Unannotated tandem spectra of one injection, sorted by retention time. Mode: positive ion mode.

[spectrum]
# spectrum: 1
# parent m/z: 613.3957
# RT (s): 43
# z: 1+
114.093 = 26.7
115.096 = 1.4
158.117 = 77.7
159.123 = 4.4
289.181 = 5.5
289.212 = 100.0
290.215 = 12.4

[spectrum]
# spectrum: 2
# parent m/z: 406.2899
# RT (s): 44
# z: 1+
114.092 = 29.7
155.072 = 9.1
158.117 = 83.9
159.123 = 7.1
263.027 = 5.9
289.181 = 5.8
289.212 = 100.0
290.215 = 21.1
335.050 = 5.0
389.181 = 10.1

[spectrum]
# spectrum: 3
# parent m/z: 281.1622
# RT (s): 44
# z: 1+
89.061 = 4.0
114.092 = 51.5
158.117 = 14.8
193.097 = 4.2
203.022 = 4.1
219.076 = 8.0
237.087 = 3.5
245.186 = 100.0
246.189 = 13.1
259.999 = 3.4

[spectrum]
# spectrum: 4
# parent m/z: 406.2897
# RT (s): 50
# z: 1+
114.092 = 30.1
155.070 = 8.5
158.117 = 84.6
159.121 = 8.8
173.083 = 4.7
263.023 = 6.2
289.212 = 100.0
290.215 = 15.9
335.049 = 4.6
389.180 = 10.2

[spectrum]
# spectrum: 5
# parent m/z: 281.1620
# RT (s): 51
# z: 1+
89.061 = 4.1
114.092 = 51.0
158.117 = 14.1
193.100 = 3.9
203.023 = 3.7
219.076 = 7.8
237.090 = 3.1
245.186 = 100.0
246.189 = 13.0
259.997 = 7.0

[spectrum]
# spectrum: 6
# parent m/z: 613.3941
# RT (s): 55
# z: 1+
114.091 = 26.3
115.096 = 1.1
158.117 = 76.0
159.123 = 5.3
245.189 = 1.1
289.181 = 5.5
289.212 = 100.0
290.215 = 17.0

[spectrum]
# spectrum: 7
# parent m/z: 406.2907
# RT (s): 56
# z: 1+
114.093 = 26.3
155.073 = 9.2
158.120 = 80.8
159.121 = 8.2
173.084 = 3.5
217.110 = 2.7
289.166 = 2.8
289.217 = 100.0
290.221 = 19.3
389.180 = 11.8

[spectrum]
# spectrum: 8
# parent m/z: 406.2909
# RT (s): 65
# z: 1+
114.093 = 26.5
155.070 = 18.5
158.117 = 81.3
159.123 = 7.4
173.083 = 6.7
289.181 = 5.9
289.212 = 100.0
290.216 = 15.3
389.180 = 16.7
390.189 = 5.7

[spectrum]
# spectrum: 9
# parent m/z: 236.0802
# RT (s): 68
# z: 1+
88.076 = 20.1
149.073 = 16.8
155.070 = 36.9
169.933 = 18.0
183.912 = 20.5
193.097 = 41.5
201.922 = 22.0
203.938 = 16.1
213.923 = 100.0
236.081 = 30.7

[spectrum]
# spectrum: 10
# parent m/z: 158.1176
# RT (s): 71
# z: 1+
90.948 = 14.9
97.008 = 14.9
106.992 = 15.4
113.964 = 18.6
125.003 = 37.0
128.951 = 55.3
135.945 = 28.8
146.961 = 42.8
153.956 = 23.2
158.117 = 100.0

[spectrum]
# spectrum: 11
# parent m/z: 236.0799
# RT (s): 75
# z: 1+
155.072 = 30.2
163.030 = 13.7
169.933 = 13.6
183.915 = 21.4
193.100 = 30.8
201.926 = 25.7
203.938 = 20.7
213.922 = 100.0
231.933 = 14.6
236.080 = 38.6

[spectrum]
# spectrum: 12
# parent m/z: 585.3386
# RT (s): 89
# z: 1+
114.092 = 39.2
123.092 = 14.5
158.117 = 100.0
159.122 = 6.8
193.098 = 20.6
219.076 = 40.1
245.188 = 4.1
341.161 = 43.1
342.169 = 12.4
585.340 = 37.7

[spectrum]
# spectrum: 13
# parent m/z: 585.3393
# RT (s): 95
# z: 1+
114.092 = 37.7
123.093 = 12.5
158.118 = 100.0
159.123 = 9.0
193.100 = 21.7
219.076 = 34.0
245.186 = 7.7
341.161 = 44.3
342.164 = 10.4
585.339 = 39.9

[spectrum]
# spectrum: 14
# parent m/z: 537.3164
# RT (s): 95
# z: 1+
114.093 = 8.7
156.041 = 3.6
158.119 = 5.5
219.079 = 7.8
267.168 = 74.6
268.175 = 7.9
293.137 = 100.0
294.145 = 20.3
370.782 = 3.9
485.673 = 4.3

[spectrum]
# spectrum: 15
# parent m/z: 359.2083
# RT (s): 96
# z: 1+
114.092 = 37.3
123.092 = 75.4
145.110 = 9.4
149.072 = 11.5
167.121 = 15.2
175.089 = 13.1
219.113 = 50.9
237.127 = 44.1
341.201 = 11.2
359.208 = 100.0

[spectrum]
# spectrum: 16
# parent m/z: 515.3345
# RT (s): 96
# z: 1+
96.077 = 1.3
111.982 = 1.2
114.092 = 52.3
115.096 = 2.0
158.117 = 17.9
245.186 = 100.0
246.189 = 14.8
251.085 = 1.4
288.705 = 1.4
356.079 = 1.2

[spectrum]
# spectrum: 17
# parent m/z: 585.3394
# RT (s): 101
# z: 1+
114.092 = 37.6
123.093 = 12.2
158.117 = 100.0
159.123 = 6.5
193.100 = 16.4
219.076 = 31.7
245.186 = 7.5
341.161 = 44.9
342.163 = 11.1
585.338 = 29.4

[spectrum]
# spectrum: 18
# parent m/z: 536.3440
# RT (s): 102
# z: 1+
114.092 = 36.4
158.117 = 100.0
159.123 = 8.6
219.076 = 81.9
220.083 = 10.0
245.189 = 9.0
267.172 = 5.1
292.165 = 25.8
293.141 = 7.7
536.345 = 35.3

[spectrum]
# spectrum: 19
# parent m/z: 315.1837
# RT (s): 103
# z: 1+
102.092 = 25.2
114.092 = 5.6
123.092 = 100.0
123.116 = 5.6
124.095 = 12.7
149.071 = 12.1
167.118 = 27.6
175.086 = 8.5
193.097 = 21.1
315.182 = 11.7

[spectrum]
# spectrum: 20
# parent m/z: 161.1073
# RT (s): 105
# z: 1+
80.946 = 11.1
98.956 = 3.9
114.971 = 4.0
115.970 = 3.9
116.966 = 33.6
137.987 = 7.1
138.986 = 9.2
139.982 = 75.3
146.084 = 2.8
161.107 = 100.0

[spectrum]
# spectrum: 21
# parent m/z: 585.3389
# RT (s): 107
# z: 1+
114.092 = 38.4
123.092 = 12.6
158.118 = 100.0
159.121 = 9.8
193.100 = 16.6
219.076 = 34.8
305.147 = 70.3
341.160 = 48.7
342.163 = 13.6
585.338 = 32.9

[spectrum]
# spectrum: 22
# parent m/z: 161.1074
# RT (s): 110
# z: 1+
80.946 = 3.7
98.956 = 1.4
115.970 = 1.3
116.966 = 12.4
119.061 = 8.9
137.987 = 2.7
138.986 = 3.5
139.982 = 27.8
146.084 = 2.9
161.107 = 100.0

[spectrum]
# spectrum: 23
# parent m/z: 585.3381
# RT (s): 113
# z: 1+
114.092 = 38.6
123.092 = 9.9
149.071 = 6.8
158.117 = 100.0
159.121 = 8.7
193.097 = 21.6
219.076 = 30.3
341.160 = 41.9
342.164 = 9.3
585.338 = 29.3

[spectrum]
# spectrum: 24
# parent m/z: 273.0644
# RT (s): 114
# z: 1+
87.045 = 7.7
100.991 = 8.3
114.092 = 18.0
119.002 = 21.1
137.012 = 8.6
145.017 = 9.5
158.118 = 12.3
163.028 = 100.0
181.038 = 26.3
273.064 = 84.9

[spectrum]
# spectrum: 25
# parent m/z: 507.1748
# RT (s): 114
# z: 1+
119.002 = 2.4
145.017 = 2.8
163.028 = 22.1
181.038 = 5.7
273.064 = 100.0
274.067 = 13.6
275.068 = 1.9
291.075 = 36.2
292.078 = 4.8
507.174 = 2.5

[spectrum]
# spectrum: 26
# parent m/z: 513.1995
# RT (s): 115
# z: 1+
151.034 = 18.0
173.019 = 6.1
253.059 = 4.5
257.050 = 23.2
257.104 = 12.1
258.051 = 4.3
259.080 = 6.6
279.081 = 100.0
280.085 = 14.1
385.097 = 5.7

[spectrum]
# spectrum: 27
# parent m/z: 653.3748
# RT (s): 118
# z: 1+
114.092 = 38.7
155.070 = 10.5
158.117 = 100.0
159.121 = 8.9
173.080 = 3.9
175.086 = 25.9
193.097 = 5.1
222.160 = 5.0
409.198 = 3.8
653.375 = 28.5

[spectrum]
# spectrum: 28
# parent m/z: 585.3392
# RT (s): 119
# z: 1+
114.092 = 38.8
123.092 = 10.2
149.071 = 8.9
158.117 = 100.0
159.121 = 9.4
193.097 = 21.9
219.076 = 30.8
341.161 = 41.0
342.163 = 10.3
585.338 = 27.1

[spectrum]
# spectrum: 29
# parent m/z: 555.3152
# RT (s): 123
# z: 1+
145.074 = 14.7
146.079 = 1.8
189.066 = 7.7
289.152 = 100.0
290.155 = 17.4
291.135 = 1.7
291.162 = 1.5

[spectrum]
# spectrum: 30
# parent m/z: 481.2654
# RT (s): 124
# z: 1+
114.092 = 40.5
115.096 = 3.0
158.117 = 100.0
159.121 = 9.5
193.100 = 21.7
237.065 = 4.2
237.087 = 77.7
238.090 = 10.9
245.185 = 10.8
481.266 = 30.4

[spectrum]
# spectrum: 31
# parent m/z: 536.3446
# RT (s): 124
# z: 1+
114.092 = 36.9
158.117 = 100.0
159.121 = 9.1
219.076 = 96.9
220.079 = 13.4
245.186 = 6.7
292.165 = 41.8
293.168 = 8.7
463.252 = 3.0
536.343 = 35.0

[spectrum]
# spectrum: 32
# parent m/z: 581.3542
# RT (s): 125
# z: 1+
114.092 = 36.0
158.117 = 100.0
159.121 = 10.1
193.061 = 8.2
219.076 = 6.3
237.087 = 72.9
238.090 = 10.5
245.185 = 10.9
337.176 = 6.5
581.354 = 44.8

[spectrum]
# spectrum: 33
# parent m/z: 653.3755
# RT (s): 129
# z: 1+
114.092 = 39.7
155.070 = 8.1
158.117 = 100.0
159.121 = 9.4
173.081 = 5.4
175.086 = 32.4
176.090 = 3.0
193.097 = 5.1
409.196 = 6.2
653.375 = 29.9

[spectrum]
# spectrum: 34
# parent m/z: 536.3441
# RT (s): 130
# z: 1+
114.092 = 36.3
158.117 = 100.0
159.121 = 8.8
219.076 = 95.9
220.080 = 12.0
245.186 = 7.9
292.165 = 41.0
293.168 = 8.5
463.251 = 3.2
536.344 = 38.7

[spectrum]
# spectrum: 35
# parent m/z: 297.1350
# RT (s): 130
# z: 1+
89.060 = 8.5
114.092 = 21.4
123.092 = 22.1
149.071 = 100.0
150.074 = 8.3
158.117 = 10.3
167.107 = 20.2
173.081 = 8.0
192.077 = 23.7
219.076 = 8.0

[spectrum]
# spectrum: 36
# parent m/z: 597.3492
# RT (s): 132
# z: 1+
114.092 = 37.8
158.117 = 100.0
159.121 = 10.0
219.076 = 32.9
237.087 = 18.7
245.186 = 6.9
277.118 = 8.1
353.170 = 23.6
354.174 = 5.7
597.349 = 31.4

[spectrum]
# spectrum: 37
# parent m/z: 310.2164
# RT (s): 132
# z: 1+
87.045 = 7.9
100.076 = 9.5
219.113 = 12.6
237.123 = 74.2
238.126 = 11.6
248.139 = 6.7
265.139 = 6.0
265.166 = 100.0
266.168 = 16.8
310.212 = 33.4

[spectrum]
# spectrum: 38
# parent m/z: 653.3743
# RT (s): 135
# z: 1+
114.092 = 37.6
155.072 = 7.1
158.117 = 100.0
159.121 = 6.6
173.081 = 6.5
175.087 = 30.1
176.092 = 4.0
193.098 = 5.0
409.195 = 5.4
653.375 = 26.8

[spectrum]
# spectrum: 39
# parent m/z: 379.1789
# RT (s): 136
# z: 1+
114.093 = 16.1
158.120 = 5.0
188.082 = 9.4
214.061 = 8.1
336.146 = 1.5
361.164 = 7.7
362.123 = 12.5
362.164 = 1.3
363.146 = 1.8
379.181 = 100.0

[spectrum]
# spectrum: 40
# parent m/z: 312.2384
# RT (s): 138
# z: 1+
89.060 = 7.9
103.076 = 23.5
114.092 = 9.2
123.092 = 100.0
149.071 = 13.2
158.117 = 14.1
165.104 = 9.1
165.114 = 9.4
193.097 = 26.2
237.087 = 9.5

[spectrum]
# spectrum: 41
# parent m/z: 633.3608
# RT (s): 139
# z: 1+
111.045 = 2.7
114.092 = 42.6
115.096 = 5.6
155.070 = 20.8
158.117 = 100.0
159.123 = 9.1
173.081 = 14.2
389.181 = 11.7
390.188 = 2.1
633.358 = 31.9

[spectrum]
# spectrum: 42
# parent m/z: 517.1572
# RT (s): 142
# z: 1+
163.028 = 1.8
203.023 = 1.6
229.038 = 2.5
255.053 = 1.5
273.064 = 3.0
301.059 = 100.0
302.062 = 15.5
303.062 = 1.8
319.070 = 33.4
320.073 = 5.0

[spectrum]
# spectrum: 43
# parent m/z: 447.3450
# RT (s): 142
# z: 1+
89.061 = 10.9
149.071 = 79.9
155.073 = 12.5
167.118 = 100.0
168.123 = 12.0
175.089 = 18.1
193.097 = 89.5
301.059 = 38.8
319.077 = 13.3
341.167 = 13.9

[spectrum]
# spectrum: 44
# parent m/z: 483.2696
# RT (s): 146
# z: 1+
83.086 = 20.7
84.089 = 1.5
121.076 = 2.7
123.092 = 2.3
149.071 = 14.5
167.081 = 100.0
168.085 = 9.8
193.097 = 2.7
249.159 = 11.1
250.162 = 2.0

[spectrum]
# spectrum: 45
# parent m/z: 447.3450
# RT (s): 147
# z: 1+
114.093 = 3.0
123.093 = 3.8
149.071 = 7.0
167.120 = 3.5
193.097 = 7.3
203.025 = 2.7
229.039 = 4.3
273.065 = 4.1
301.059 = 100.0
319.070 = 31.9

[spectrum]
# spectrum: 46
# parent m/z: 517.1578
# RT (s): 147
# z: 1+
163.028 = 1.7
203.023 = 1.6
229.038 = 2.5
247.049 = 1.5
273.064 = 3.3
301.059 = 100.0
302.062 = 15.1
303.063 = 1.8
319.070 = 33.0
320.073 = 5.2

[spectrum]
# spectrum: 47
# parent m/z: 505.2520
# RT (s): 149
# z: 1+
114.092 = 1.5
123.092 = 1.7
145.075 = 3.6
158.117 = 4.1
239.089 = 100.0
240.092 = 13.0
289.152 = 23.4
290.155 = 4.5
291.036 = 4.3
309.041 = 10.7

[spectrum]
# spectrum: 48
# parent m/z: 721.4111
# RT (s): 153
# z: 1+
111.044 = 4.9
114.092 = 39.1
115.095 = 2.5
155.070 = 30.0
158.117 = 100.0
159.121 = 8.5
173.081 = 7.8
217.107 = 4.7
477.233 = 3.8
721.411 = 24.3

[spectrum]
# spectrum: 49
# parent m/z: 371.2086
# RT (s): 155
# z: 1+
89.060 = 15.4
103.076 = 100.0
114.092 = 39.7
123.092 = 58.3
133.086 = 10.6
147.101 = 39.2
149.071 = 44.0
155.118 = 48.3
158.117 = 48.4
219.076 = 11.7

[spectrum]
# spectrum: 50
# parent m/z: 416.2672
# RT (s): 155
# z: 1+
103.076 = 100.0
109.032 = 8.9
135.047 = 32.2
147.047 = 20.8
147.101 = 58.5
179.073 = 9.6
191.073 = 6.8
235.099 = 7.9
353.199 = 12.3
371.208 = 7.6

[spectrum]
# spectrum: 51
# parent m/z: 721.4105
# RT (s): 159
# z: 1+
111.044 = 4.1
114.092 = 41.7
155.070 = 28.3
158.117 = 100.0
159.121 = 9.0
173.081 = 8.4
217.107 = 5.0
389.187 = 3.1
477.233 = 4.3
721.411 = 40.1

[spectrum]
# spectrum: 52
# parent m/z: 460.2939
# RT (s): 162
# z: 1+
103.076 = 100.0
114.092 = 10.2
123.092 = 8.1
135.047 = 12.7
147.047 = 21.3
147.101 = 33.5
179.073 = 14.0
191.073 = 17.2
235.100 = 8.8
397.225 = 8.8

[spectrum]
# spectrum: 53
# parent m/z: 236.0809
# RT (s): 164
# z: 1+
121.076 = 11.7
124.046 = 5.1
146.041 = 4.9
149.071 = 16.6
193.097 = 100.0
194.101 = 7.1
214.067 = 7.0
218.110 = 6.1
219.076 = 7.4
236.080 = 16.4

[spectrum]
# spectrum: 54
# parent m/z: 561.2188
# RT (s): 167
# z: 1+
89.060 = 24.4
107.071 = 48.2
175.050 = 6.8
193.097 = 21.3
219.076 = 100.0
220.080 = 13.1
237.087 = 54.4
238.090 = 7.1
281.113 = 37.1
282.116 = 6.8

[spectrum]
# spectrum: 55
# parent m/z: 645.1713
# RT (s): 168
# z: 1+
119.002 = 7.6
145.017 = 7.5
158.117 = 5.8
163.028 = 63.4
181.038 = 14.4
191.023 = 91.1
209.033 = 15.4
365.065 = 100.0
366.069 = 18.9
383.076 = 17.0

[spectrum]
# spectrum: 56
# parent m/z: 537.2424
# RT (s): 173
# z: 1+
103.076 = 4.3
114.092 = 19.3
115.096 = 0.9
123.093 = 2.6
149.072 = 1.1
158.119 = 2.4
345.158 = 2.4
389.182 = 0.9
451.165 = 1.1
537.241 = 100.0

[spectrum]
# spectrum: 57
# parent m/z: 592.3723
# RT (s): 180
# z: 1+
89.061 = 4.7
95.017 = 9.6
103.076 = 100.0
104.079 = 5.4
147.047 = 37.6
147.102 = 35.1
165.058 = 6.2
191.073 = 22.5
235.100 = 11.5
592.374 = 8.7

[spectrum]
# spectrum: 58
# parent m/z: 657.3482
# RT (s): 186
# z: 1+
477.267 = 1.2
521.293 = 4.0
522.296 = 1.1
657.348 = 100.0

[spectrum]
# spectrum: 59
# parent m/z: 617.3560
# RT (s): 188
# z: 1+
89.060 = 9.8
95.016 = 33.3
103.076 = 100.0
123.092 = 19.4
147.047 = 54.7
147.102 = 18.3
149.071 = 16.8
165.058 = 8.6
191.073 = 18.3
217.107 = 8.6

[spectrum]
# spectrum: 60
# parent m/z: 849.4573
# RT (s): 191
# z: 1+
111.044 = 5.9
114.092 = 40.7
155.070 = 29.9
158.118 = 100.0
159.121 = 7.8
173.081 = 12.8
217.107 = 7.2
436.231 = 3.6
437.216 = 4.8
849.458 = 23.3

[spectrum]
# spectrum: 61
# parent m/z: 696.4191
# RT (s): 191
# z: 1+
89.060 = 7.6
95.016 = 14.4
103.076 = 100.0
104.079 = 5.6
117.091 = 7.3
147.047 = 45.5
147.101 = 32.8
165.058 = 5.0
191.073 = 21.0
235.099 = 8.7

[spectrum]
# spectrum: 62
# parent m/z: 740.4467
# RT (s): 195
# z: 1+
89.060 = 10.8
95.016 = 17.0
103.076 = 100.0
104.079 = 6.4
117.093 = 9.0
147.047 = 44.5
147.101 = 33.8
165.058 = 6.5
191.073 = 23.2
235.099 = 9.0

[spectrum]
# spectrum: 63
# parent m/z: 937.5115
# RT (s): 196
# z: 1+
111.044 = 5.2
114.092 = 40.3
115.095 = 2.7
155.070 = 32.3
156.073 = 2.5
158.117 = 100.0
159.121 = 7.9
173.081 = 7.7
217.107 = 4.6
937.510 = 13.6

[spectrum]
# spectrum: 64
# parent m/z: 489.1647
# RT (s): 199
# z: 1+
163.028 = 25.4
181.038 = 6.1
251.080 = 100.0
252.083 = 10.5
255.053 = 8.1
273.064 = 38.2
291.075 = 8.6
361.116 = 37.1
362.120 = 6.5
489.164 = 79.6

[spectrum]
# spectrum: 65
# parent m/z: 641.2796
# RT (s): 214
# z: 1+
149.071 = 3.0
155.070 = 8.5
173.081 = 4.9
175.086 = 3.8
193.097 = 5.1
217.107 = 5.4
493.214 = 4.6
519.194 = 18.7
520.196 = 6.1
641.278 = 100.0

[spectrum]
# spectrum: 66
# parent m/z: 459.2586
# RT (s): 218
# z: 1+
123.092 = 47.2
149.071 = 21.4
167.081 = 54.0
167.118 = 93.8
175.086 = 29.5
193.097 = 100.0
194.100 = 13.8
315.181 = 14.2
359.171 = 81.6
360.174 = 21.9

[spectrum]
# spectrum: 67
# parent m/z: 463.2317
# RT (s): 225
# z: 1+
114.092 = 1.7
123.092 = 15.1
124.095 = 1.3
149.071 = 5.5
155.070 = 1.5
167.081 = 1.7
219.076 = 2.6
268.083 = 8.3
271.155 = 2.0
463.230 = 100.0

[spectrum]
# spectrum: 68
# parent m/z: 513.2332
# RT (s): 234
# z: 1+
103.076 = 17.9
107.071 = 22.8
111.044 = 23.7
155.070 = 63.9
173.081 = 39.6
217.107 = 75.4
219.076 = 100.0
261.133 = 19.6
281.113 = 35.9
497.213 = 26.6

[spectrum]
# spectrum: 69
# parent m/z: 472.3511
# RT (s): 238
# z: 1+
83.086 = 3.6
87.045 = 4.5
89.060 = 52.1
103.076 = 100.0
104.079 = 6.1
133.086 = 32.9
147.102 = 29.5
177.112 = 8.2
297.190 = 26.2
298.194 = 4.5

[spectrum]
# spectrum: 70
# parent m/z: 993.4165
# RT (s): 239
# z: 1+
89.060 = 13.4
107.071 = 24.0
111.044 = 17.6
155.070 = 50.8
173.081 = 35.7
217.107 = 76.6
219.076 = 100.0
261.133 = 17.5
281.113 = 37.2
497.213 = 24.9

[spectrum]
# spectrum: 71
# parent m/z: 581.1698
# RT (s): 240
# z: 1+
155.070 = 8.4
163.028 = 23.1
181.038 = 6.0
251.080 = 100.0
252.083 = 9.0
255.054 = 6.6
273.064 = 23.4
361.117 = 55.5
362.120 = 11.3
581.167 = 14.8

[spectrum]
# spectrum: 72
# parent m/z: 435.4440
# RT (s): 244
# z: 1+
83.050 = 10.6
111.044 = 23.4
155.070 = 100.0
156.073 = 55.2
157.075 = 40.7
173.081 = 19.0
174.084 = 11.1
175.086 = 10.2
217.107 = 10.4
391.185 = 12.0

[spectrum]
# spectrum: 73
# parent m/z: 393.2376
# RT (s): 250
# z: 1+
83.086 = 81.8
84.089 = 6.0
175.050 = 12.1
193.061 = 100.0
194.064 = 11.3
211.071 = 47.2
212.074 = 6.2
229.082 = 4.0
293.149 = 19.9
294.152 = 4.5

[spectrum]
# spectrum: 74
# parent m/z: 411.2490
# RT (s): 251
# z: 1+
83.086 = 69.5
84.089 = 5.4
175.050 = 8.4
193.061 = 100.0
194.064 = 11.1
211.071 = 57.4
212.074 = 6.7
293.149 = 33.2
294.152 = 7.2
375.227 = 6.2

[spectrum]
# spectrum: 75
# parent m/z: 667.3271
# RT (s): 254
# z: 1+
103.076 = 8.0
111.044 = 17.9
155.070 = 100.0
156.073 = 8.2
173.081 = 49.9
200.237 = 16.3
217.107 = 47.4
389.179 = 10.1
433.206 = 24.2
434.209 = 7.9

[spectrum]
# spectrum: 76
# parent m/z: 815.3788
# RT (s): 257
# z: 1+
111.044 = 22.0
149.071 = 25.0
155.070 = 100.0
173.081 = 52.7
193.097 = 27.7
213.102 = 15.1
217.107 = 50.4
259.107 = 37.3
365.170 = 22.2
433.206 = 22.9

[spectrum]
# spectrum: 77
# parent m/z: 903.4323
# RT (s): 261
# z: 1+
111.044 = 17.1
149.071 = 20.4
155.070 = 100.0
173.081 = 29.0
193.097 = 24.7
213.102 = 13.0
217.107 = 39.3
259.107 = 28.8
365.170 = 14.9
433.206 = 18.9

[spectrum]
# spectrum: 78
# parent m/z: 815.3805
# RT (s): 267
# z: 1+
111.044 = 25.4
149.071 = 19.3
155.070 = 100.0
173.081 = 50.9
193.097 = 27.3
213.102 = 10.3
217.107 = 48.1
259.107 = 39.8
365.170 = 22.9
433.206 = 20.9

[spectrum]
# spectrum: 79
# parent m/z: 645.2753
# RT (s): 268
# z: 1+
107.071 = 17.8
111.044 = 27.8
149.071 = 57.1
155.070 = 100.0
173.081 = 28.8
193.097 = 47.9
217.107 = 48.6
219.076 = 76.1
259.107 = 23.7
365.170 = 42.1

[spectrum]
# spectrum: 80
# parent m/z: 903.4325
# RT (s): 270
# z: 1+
111.044 = 18.8
149.071 = 16.2
155.070 = 100.0
173.081 = 30.3
193.097 = 22.5
217.107 = 36.4
259.107 = 32.4
261.133 = 9.7
365.170 = 17.3
433.206 = 18.2

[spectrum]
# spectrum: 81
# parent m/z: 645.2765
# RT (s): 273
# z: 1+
107.071 = 18.5
111.044 = 27.1
149.071 = 55.7
155.070 = 100.0
173.081 = 31.0
193.097 = 47.5
217.107 = 54.6
219.076 = 78.9
259.108 = 23.7
365.170 = 50.0

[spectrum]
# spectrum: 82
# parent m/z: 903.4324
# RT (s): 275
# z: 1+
111.044 = 17.0
149.071 = 20.1
155.070 = 100.0
173.081 = 29.4
193.097 = 21.9
217.107 = 39.1
259.107 = 34.3
261.133 = 11.7
365.170 = 18.7
433.206 = 19.8

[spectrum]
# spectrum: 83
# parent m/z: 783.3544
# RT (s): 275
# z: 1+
111.044 = 53.2
129.055 = 22.8
149.071 = 21.4
155.070 = 100.0
173.081 = 58.6
217.107 = 46.9
259.107 = 21.2
401.180 = 31.0
617.279 = 35.2
783.354 = 19.6

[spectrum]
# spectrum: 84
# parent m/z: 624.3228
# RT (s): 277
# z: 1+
103.076 = 26.0
111.044 = 14.9
113.060 = 100.0
155.070 = 89.2
173.081 = 26.0
217.107 = 41.4
225.043 = 32.0
261.133 = 13.8
329.159 = 15.2
433.206 = 36.9

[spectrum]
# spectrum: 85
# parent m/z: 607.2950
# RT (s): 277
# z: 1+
111.044 = 17.6
113.060 = 100.0
155.070 = 99.0
156.074 = 8.7
173.081 = 26.9
217.107 = 37.3
219.076 = 8.1
261.133 = 10.0
329.159 = 10.5
433.206 = 25.1

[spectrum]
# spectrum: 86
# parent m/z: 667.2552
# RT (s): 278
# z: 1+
103.076 = 7.0
147.103 = 2.4
155.070 = 13.0
173.081 = 6.2
200.237 = 2.8
217.107 = 6.3
219.076 = 3.4
225.043 = 10.7
433.205 = 2.7
667.258 = 100.0

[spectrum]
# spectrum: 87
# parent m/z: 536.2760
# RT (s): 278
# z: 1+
103.076 = 42.2
147.101 = 17.7
155.070 = 29.8
225.043 = 100.0
226.043 = 21.8
227.022 = 15.4
319.116 = 14.9
363.106 = 36.0
463.195 = 18.2
536.283 = 46.5

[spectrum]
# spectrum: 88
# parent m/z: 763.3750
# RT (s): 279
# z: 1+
123.092 = 32.0
149.071 = 100.0
155.070 = 72.1
158.118 = 37.3
167.081 = 31.6
173.081 = 38.6
193.097 = 30.9
217.107 = 65.4
219.076 = 54.7
255.134 = 30.7

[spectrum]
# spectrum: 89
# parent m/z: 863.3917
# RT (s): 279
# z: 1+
111.046 = 10.0
149.073 = 12.7
155.070 = 35.1
156.076 = 7.0
173.083 = 13.1
193.097 = 9.6
217.110 = 13.8
219.076 = 12.6
259.107 = 10.1
863.388 = 100.0

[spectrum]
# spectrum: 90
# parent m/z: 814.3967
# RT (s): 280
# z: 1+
111.044 = 21.8
155.070 = 100.0
156.073 = 11.7
173.081 = 33.5
193.097 = 16.4
217.107 = 29.3
231.112 = 10.4
259.107 = 40.8
797.369 = 26.5
798.373 = 13.0

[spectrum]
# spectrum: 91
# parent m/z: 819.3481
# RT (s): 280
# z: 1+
83.050 = 2.2
111.044 = 5.3
129.055 = 2.2
155.070 = 27.7
173.081 = 10.3
217.107 = 6.9
219.076 = 3.1
389.180 = 2.8
433.206 = 2.1
819.351 = 100.0

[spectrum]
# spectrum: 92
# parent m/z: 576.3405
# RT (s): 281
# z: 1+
83.086 = 6.4
103.076 = 11.0
123.092 = 15.8
149.071 = 19.1
155.070 = 8.2
167.081 = 100.0
168.085 = 8.5
359.134 = 46.6
360.138 = 12.6
441.213 = 16.9

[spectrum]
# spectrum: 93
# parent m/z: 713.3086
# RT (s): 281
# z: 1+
103.076 = 19.0
111.044 = 19.9
155.070 = 100.0
156.073 = 9.3
173.081 = 34.1
217.107 = 46.1
219.076 = 51.8
225.043 = 26.2
261.133 = 9.3
433.206 = 24.1

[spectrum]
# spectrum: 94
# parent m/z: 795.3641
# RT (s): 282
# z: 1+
111.044 = 19.4
129.055 = 5.8
155.070 = 100.0
156.073 = 7.1
173.081 = 57.6
217.107 = 42.5
259.107 = 8.4
389.180 = 13.2
433.206 = 21.9
649.306 = 5.5

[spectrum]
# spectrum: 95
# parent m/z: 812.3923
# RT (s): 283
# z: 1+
111.044 = 21.9
155.070 = 100.0
156.074 = 7.9
173.081 = 65.8
217.107 = 54.8
259.107 = 8.4
389.180 = 18.3
433.206 = 32.4
434.210 = 8.0
649.306 = 7.5

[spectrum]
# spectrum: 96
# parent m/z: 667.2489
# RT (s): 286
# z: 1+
103.076 = 6.1
111.044 = 7.8
155.070 = 40.7
173.081 = 18.6
217.107 = 21.0
219.076 = 10.3
261.133 = 5.6
389.180 = 7.6
433.206 = 9.8
667.258 = 100.0

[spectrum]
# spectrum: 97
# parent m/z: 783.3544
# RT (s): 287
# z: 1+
111.044 = 52.1
155.070 = 100.0
173.081 = 56.2
185.081 = 25.3
193.097 = 23.7
217.107 = 47.8
259.107 = 40.1
365.170 = 23.5
401.180 = 42.3
617.279 = 24.5

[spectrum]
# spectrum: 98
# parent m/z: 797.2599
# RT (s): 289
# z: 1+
87.045 = 7.9
155.070 = 20.1
163.028 = 8.3
217.107 = 8.0
251.080 = 81.9
252.083 = 7.2
273.064 = 20.1
361.117 = 100.0
362.120 = 17.3
471.153 = 23.0

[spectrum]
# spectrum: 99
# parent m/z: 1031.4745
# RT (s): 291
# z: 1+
111.046 = 21.2
149.071 = 14.3
155.070 = 100.0
173.081 = 37.3
193.097 = 20.2
217.107 = 35.0
259.107 = 26.6
365.170 = 14.1
384.119 = 33.7
433.207 = 15.9

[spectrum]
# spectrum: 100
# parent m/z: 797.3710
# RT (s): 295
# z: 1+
111.044 = 22.9
149.071 = 11.2
155.070 = 100.0
173.081 = 22.4
193.097 = 17.6
217.107 = 21.0
231.112 = 18.9
259.107 = 59.4
303.133 = 15.6
797.368 = 11.7

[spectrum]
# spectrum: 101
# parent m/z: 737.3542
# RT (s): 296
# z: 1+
83.050 = 7.2
89.060 = 6.0
111.044 = 15.6
129.055 = 4.9
155.070 = 100.0
156.073 = 9.2
173.081 = 28.9
217.107 = 26.9
261.133 = 5.0
433.206 = 5.2

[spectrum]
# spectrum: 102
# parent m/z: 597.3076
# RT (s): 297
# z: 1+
155.070 = 0.7
345.189 = 0.6
389.214 = 2.1
597.309 = 100.0

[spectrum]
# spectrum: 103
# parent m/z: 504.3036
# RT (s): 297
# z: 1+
103.076 = 100.0
104.079 = 5.6
147.047 = 7.0
147.101 = 24.6
159.101 = 3.6
181.071 = 6.7
191.073 = 5.1
207.087 = 12.9
251.113 = 9.4
263.113 = 3.4

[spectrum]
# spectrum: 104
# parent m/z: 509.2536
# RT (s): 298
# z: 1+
155.070 = 0.8
301.161 = 2.9
509.257 = 100.0

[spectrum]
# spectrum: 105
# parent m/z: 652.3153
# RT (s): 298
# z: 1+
111.044 = 19.0
155.070 = 100.0
156.073 = 48.1
157.075 = 20.7
173.081 = 23.1
174.084 = 10.5
217.107 = 23.9
218.110 = 15.6
219.112 = 10.2
652.314 = 11.2

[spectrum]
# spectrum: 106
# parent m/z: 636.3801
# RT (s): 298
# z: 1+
89.060 = 3.9
103.076 = 100.0
104.079 = 5.2
115.075 = 4.2
147.047 = 15.5
147.101 = 29.0
159.101 = 4.3
191.073 = 7.0
207.086 = 5.7
251.113 = 6.1

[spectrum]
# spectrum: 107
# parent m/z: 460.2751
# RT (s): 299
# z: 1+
103.076 = 100.0
104.079 = 5.8
109.032 = 3.6
135.047 = 6.5
147.047 = 5.9
147.101 = 36.9
181.071 = 8.6
207.086 = 19.3
208.088 = 3.7
251.113 = 6.7

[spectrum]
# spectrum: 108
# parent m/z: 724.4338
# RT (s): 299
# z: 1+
89.060 = 6.5
103.076 = 100.0
104.079 = 5.4
115.076 = 4.6
117.091 = 5.0
147.047 = 13.1
147.101 = 26.8
155.070 = 10.2
191.073 = 5.3
344.130 = 7.4

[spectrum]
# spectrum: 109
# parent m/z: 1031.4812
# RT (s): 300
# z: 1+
111.044 = 22.9
149.071 = 12.8
155.070 = 100.0
173.081 = 42.7
193.097 = 22.3
213.102 = 9.7
217.107 = 38.0
259.107 = 37.3
365.170 = 18.0
433.207 = 16.8

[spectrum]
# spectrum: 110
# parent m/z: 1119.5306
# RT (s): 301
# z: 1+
111.044 = 19.0
149.071 = 12.0
155.070 = 100.0
156.073 = 8.0
173.081 = 27.4
193.097 = 19.6
217.107 = 30.1
259.107 = 31.0
365.170 = 13.0
433.206 = 14.3

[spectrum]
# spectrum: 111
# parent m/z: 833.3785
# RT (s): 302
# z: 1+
83.050 = 9.8
111.044 = 42.1
129.055 = 17.6
155.070 = 100.0
173.081 = 43.5
217.107 = 38.1
229.107 = 14.3
389.180 = 9.1
433.206 = 11.6
833.376 = 55.9

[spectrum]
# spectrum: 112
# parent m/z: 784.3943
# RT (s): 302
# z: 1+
101.060 = 8.0
111.044 = 15.3
155.070 = 100.0
156.073 = 11.2
173.081 = 30.4
217.107 = 28.6
261.133 = 10.6
433.207 = 10.2
649.307 = 7.2
693.331 = 15.4

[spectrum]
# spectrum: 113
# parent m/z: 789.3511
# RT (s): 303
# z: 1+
103.076 = 2.0
111.044 = 4.4
129.056 = 1.8
149.073 = 1.6
155.070 = 12.5
173.081 = 5.0
217.110 = 3.1
229.111 = 1.5
671.299 = 1.5
789.350 = 100.0

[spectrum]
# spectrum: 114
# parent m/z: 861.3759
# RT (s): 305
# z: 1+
111.044 = 23.2
149.071 = 35.8
155.070 = 100.0
173.081 = 26.2
193.097 = 29.1
217.107 = 31.2
219.076 = 42.1
259.107 = 28.4
365.170 = 29.1
433.207 = 11.4

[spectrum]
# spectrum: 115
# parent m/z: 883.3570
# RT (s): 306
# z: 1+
111.044 = 3.5
155.070 = 19.4
156.076 = 1.8
173.081 = 7.6
217.107 = 7.6
389.180 = 1.9
433.205 = 3.9
709.326 = 1.5
735.294 = 2.0
883.357 = 100.0

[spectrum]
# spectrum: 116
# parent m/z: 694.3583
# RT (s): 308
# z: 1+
83.050 = 7.2
111.044 = 20.5
129.055 = 5.2
155.070 = 100.0
156.073 = 14.2
173.081 = 27.1
217.107 = 24.9
261.133 = 6.2
433.206 = 5.5
649.306 = 11.0

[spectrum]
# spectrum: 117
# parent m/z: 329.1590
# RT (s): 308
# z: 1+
83.050 = 8.3
111.044 = 8.5
113.060 = 36.4
127.075 = 6.1
129.091 = 4.3
155.070 = 100.0
156.073 = 9.5
251.080 = 5.2
273.064 = 3.8
329.158 = 14.0

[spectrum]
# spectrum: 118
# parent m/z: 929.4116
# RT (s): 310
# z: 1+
83.050 = 6.0
111.044 = 18.3
155.070 = 100.0
156.073 = 9.1
173.081 = 29.5
217.107 = 39.6
219.076 = 44.8
261.133 = 7.5
281.113 = 5.9
433.206 = 16.4

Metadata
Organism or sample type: Homo sapiens
MS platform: Q Exactive
Preparation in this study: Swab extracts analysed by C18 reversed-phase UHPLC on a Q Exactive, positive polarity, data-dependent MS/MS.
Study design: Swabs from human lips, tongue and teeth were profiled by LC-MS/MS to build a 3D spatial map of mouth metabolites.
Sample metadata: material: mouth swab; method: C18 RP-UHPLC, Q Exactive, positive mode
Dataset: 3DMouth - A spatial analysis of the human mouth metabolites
